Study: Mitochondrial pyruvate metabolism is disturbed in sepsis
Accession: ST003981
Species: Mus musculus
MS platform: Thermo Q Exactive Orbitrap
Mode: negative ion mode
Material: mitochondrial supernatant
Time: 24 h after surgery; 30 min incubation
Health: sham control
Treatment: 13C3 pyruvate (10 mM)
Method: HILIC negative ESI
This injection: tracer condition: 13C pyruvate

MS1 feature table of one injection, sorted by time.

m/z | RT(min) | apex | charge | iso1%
313.183 | 23.45 | 3.7e5 | - | -
198.088 | 23.46 | 7.7e5 | - | -
139.076 | 23.47 | 5.2e6 | 1 | 9
244.155 | 23.47 | 4.8e6 | - | -
258.170 | 23.47 | 9.8e5 | - | -
282.206 | 23.50 | 1.5e6 | - | -
338.268 | 23.50 | 3.8e5 | - | -
221.129 | 23.53 | 4.4e5 | - | -
196.098 | 23.54 | 2.1e6 | - | -
251.115 | 23.55 | 8.7e5 | - | -
99.009 | 23.56 | 8.1e5 | - | -
216.132 | 23.56 | 5.5e5 | - | -
339.300 | 23.57 | 1.4e6 | - | -
343.258 | 23.59 | 2.5e6 | 1 | 20
207.122 | 23.59 | 4.2e5 | - | -
379.295 | 23.60 | 1.2e6 | 1 | 24
283.238 | 23.60 | 8.4e5 | - | -
137.061 | 23.60 | 3.4e5 | - | -
215.128 | 23.61 | 4.7e6 | - | -
99.009 | 23.61 | 9.5e5 | - | -
329.206 | 23.61 | 5.8e5 | - | -
566.454 | 23.61 | 3.2e5 | - | -
340.303 | 23.61 | 3.1e5 | - | -
206.118 | 23.62 | 3.2e6 | - | -
127.113 | 23.62 | 1.8e6 | - | -
375.277 | 23.62 | 5.3e5 | - | -
334.177 | 23.62 | 3.3e5 | - | -
271.129 | 23.66 | 3.5e5 | - | -
199.097 | 23.67 | 8.6e5 | - | -
323.196 | 23.67 | 3.4e5 | - | -
332.162 | 23.68 | 4.1e5 | - | -
313.248 | 23.69 | 3.4e5 | - | -
384.201 | 23.69 | 3.2e5 | - | -
212.165 | 23.70 | 9.2e6 | - | -
267.178 | 23.70 | 2.2e6 | - | -
223.082 | 23.70 | 1.2e6 | - | -
316.167 | 23.70 | 9.2e5 | - | -
284.113 | 23.70 | 4.7e5 | - | -
169.050 | 23.70 | 4.0e5 | - | -
264.136 | 23.70 | 3.9e5 | - | -
163.113 | 23.70 | 3.2e5 | - | -
226.150 | 23.70 | 3.5e5 | - | -
99.009 | 23.71 | 8.4e5 | - | -
285.225 | 23.71 | 3.3e5 | - | -
265.131 | 23.73 | 3.4e5 | - | -
213.169 | 23.74 | 1.1e6 | - | -
99.009 | 23.74 | 8.0e5 | - | -
238.108 | 23.75 | 1.1e6 | - | -
210.066 | 23.75 | 4.6e5 | - | -
224.165 | 23.76 | 1.5e6 | 1 | 14
411.321 | 23.76 | 1.2e6 | - | -
295.201 | 23.76 | 8.1e5 | - | -
343.185 | 23.76 | 7.8e5 | - | -
250.144 | 23.76 | 4.2e5 | - | -
252.087 | 23.77 | 6.5e5 | - | -
273.181 | 23.77 | 4.1e5 | - | -
385.305 | 23.77 | 3.1e5 | - | -
322.164 | 23.78 | 3.6e5 | - | -
208.098 | 23.79 | 7.1e5 | - | -
264.123 | 23.80 | 1.6e6 | - | -
168.139 | 23.80 | 1.2e6 | - | -
207.150 | 23.81 | 3.0e6 | - | -
211.097 | 23.81 | 3.2e5 | - | -
308.149 | 23.81 | 3.2e5 | - | -
99.009 | 23.82 | 8.4e5 | - | -
357.274 | 23.82 | 3.3e5 | - | -
220.097 | 23.83 | 2.2e6 | - | -
399.321 | 23.84 | 4.6e6 | 1 | 22
253.155 | 23.84 | 3.3e6 | 1 | 15
142.095 | 23.84 | 8.8e5 | - | -
276.136 | 23.84 | 4.9e5 | - | -
327.227 | 23.84 | 4.4e5 | - | -
302.260 | 23.84 | 3.2e5 | - | -
285.253 | 23.85 | 6.9e5 | - | -
355.222 | 23.85 | 4.5e5 | - | -
467.312 | 23.85 | 4.3e5 | - | -
510.328 | 23.85 | 3.9e5 | - | -
208.153 | 23.86 | 4.0e5 | - | -
243.170 | 23.86 | 3.4e5 | - | -
209.067 | 23.88 | 3.9e6 | - | -
99.009 | 23.88 | 8.4e5 | - | -
343.222 | 23.88 | 4.2e5 | - | -
213.113 | 23.89 | 8.1e6 | 1 | 15
270.134 | 23.89 | 6.8e6 | 1 | 14
222.149 | 23.89 | 3.2e6 | 1 | 12
123.081 | 23.89 | 1.8e6 | - | -
270.087 | 23.89 | 1.5e6 | 1 | 15
169.123 | 23.89 | 1.3e6 | - | -
274.129 | 23.89 | 1.3e6 | - | -
229.144 | 23.89 | 6.7e5 | - | -
308.148 | 23.89 | 3.3e5 | - | -
345.274 | 23.89 | 3.1e5 | - | -
260.149 | 23.90 | 6.3e6 | 1 | 14
287.196 | 23.90 | 8.8e5 | - | -
313.212 | 23.91 | 3.0e6 | - | -
242.175 | 23.92 | 8.2e6 | 1 | 16
299.232 | 23.92 | 6.4e5 | - | -
225.113 | 23.92 | 6.1e5 | - | -
163.061 | 23.92 | 3.1e5 | - | -
206.155 | 23.94 | 3.4e5 | - | -
242.132 | 23.94 | 1.4e6 | - | -
314.215 | 23.94 | 4.9e5 | - | -
242.127 | 23.95 | 4.7e5 | - | -
242.147 | 23.96 | 2.1e6 | - | -
272.149 | 23.96 | 1.5e6 | - | -
582.449 | 23.97 | 6.2e5 | - | -
483.307 | 23.98 | 1.8e6 | 1 | 30
271.084 | 23.98 | 1.1e6 | - | -
181.123 | 23.98 | 4.4e5 | - | -
485.322 | 23.99 | 1.3e6 | 1 | 32
216.132 | 23.99 | 5.0e5 | - | -
196.134 | 24.00 | 5.9e6 | 1 | 13
171.158 | 24.00 | 1.7e6 | - | -
192.139 | 24.00 | 1.1e6 | - | -
483.270 | 24.01 | 6.7e5 | - | -
338.126 | 24.01 | 5.1e5 | - | -
487.302 | 24.01 | 3.8e5 | - | -
224.092 | 24.02 | 2.8e6 | 1 | 12
324.141 | 24.02 | 1.7e6 | 1 | 17
557.345 | 24.02 | 9.9e5 | - | -
253.191 | 24.02 | 6.8e5 | - | -
241.155 | 24.02 | 4.7e5 | - | -
525.318 | 24.02 | 4.2e5 | - | -
596.428 | 24.02 | 4.2e5 | - | -
359.253 | 24.02 | 3.9e5 | - | -
330.154 | 24.02 | 3.5e5 | - | -
340.068 | 24.02 | 3.4e5 | - | -
215.184 | 24.02 | 3.4e5 | - | -
466.229 | 24.02 | 3.1e5 | - | -
327.263 | 24.03 | 1.1e6 | - | -
507.269 | 24.03 | 8.4e5 | - | -
97.066 | 24.03 | 5.8e5 | - | -
278.115 | 24.03 | 5.4e5 | - | -
370.185 | 24.03 | 4.4e5 | - | -
422.202 | 24.03 | 3.3e5 | - | -
471.307 | 24.04 | 8.6e5 | - | -
487.292 | 24.04 | 7.1e5 | - | -
501.281 | 24.04 | 3.9e5 | - | -
411.285 | 24.05 | 3.1e5 | - | -
355.258 | 24.06 | 1.5e6 | 1 | 21
264.123 | 24.06 | 6.4e5 | - | -
343.063 | 24.06 | 4.5e5 | - | -
342.063 | 24.07 | 5.1e6 | 1 | 10
486.289 | 24.07 | 4.4e6 | - | -
295.173 | 24.07 | 2.8e6 | - | -
140.108 | 24.07 | 1.6e6 | - | -
537.318 | 24.07 | 1.5e6 | - | -
243.136 | 24.07 | 1.4e6 | - | -
328.211 | 24.07 | 1.2e6 | - | -
558.349 | 24.07 | 3.2e5 | - | -
452.213 | 24.08 | 3.3e6 | - | -
198.150 | 24.08 | 2.2e6 | - | -
114.092 | 24.08 | 1.6e6 | - | -
354.190 | 24.08 | 1.3e6 | 1 | 20
555.329 | 24.08 | 4.3e5 | - | -
380.246 | 24.08 | 3.5e5 | - | -
269.194 | 24.08 | 3.4e5 | - | -
284.250 | 24.08 | 3.2e5 | - | -
152.144 | 24.09 | 4.9e5 | - | -
247.154 | 24.09 | 4.4e5 | - | -
275.205 | 24.09 | 3.5e5 | - | -
242.151 | 24.10 | 5.9e5 | - | -
538.321 | 24.10 | 5.2e5 | - | -
242.153 | 24.10 | 4.4e5 | - | -
327.116 | 24.10 | 3.3e5 | - | -
513.354 | 24.11 | 1.3e6 | 1 | 33
305.134 | 24.11 | 7.3e5 | - | -
453.216 | 24.11 | 5.5e5 | - | -
344.169 | 24.11 | 4.6e5 | - | -
330.146 | 24.11 | 4.0e5 | - | -
316.138 | 24.11 | 4.0e5 | - | -
494.333 | 24.11 | 3.7e5 | - | -
271.210 | 24.11 | 3.4e5 | - | -
274.201 | 24.12 | 2.3e6 | - | -
270.091 | 24.12 | 1.3e6 | - | -
527.333 | 24.12 | 6.8e5 | - | -
251.131 | 24.12 | 6.2e5 | - | -
173.909 | 24.12 | 3.2e5 | - | -
167.071 | 24.13 | 3.1e5 | - | -
270.206 | 24.14 | 1.9e6 | - | -
330.227 | 24.14 | 1.8e6 | - | -
324.191 | 24.14 | 6.8e5 | - | -
169.050 | 24.15 | 3.4e5 | - | -
199.108 | 24.15 | 3.1e5 | - | -
73.029 | 24.16 | 5.3e6 | - | -
413.301 | 24.16 | 4.6e5 | - | -
524.333 | 24.16 | 3.4e5 | - | -
331.230 | 24.19 | 3.7e5 | - | -
281.186 | 24.20 | 1.3e6 | 1 | 20
357.274 | 24.20 | 3.1e5 | - | -
264.123 | 24.22 | 4.1e5 | - | -
270.170 | 24.23 | 3.9e6 | - | -
297.180 | 24.23 | 1.8e6 | - | -
521.323 | 24.23 | 1.6e6 | 1 | 33
199.134 | 24.23 | 1.1e6 | - | -
513.318 | 24.23 | 3.5e5 | - | -
226.138 | 24.24 | 4.4e6 | - | -
467.275 | 24.24 | 3.8e5 | - | -
541.349 | 24.25 | 1.1e6 | 1 | 33
497.359 | 24.25 | 1.1e6 | 1 | 31
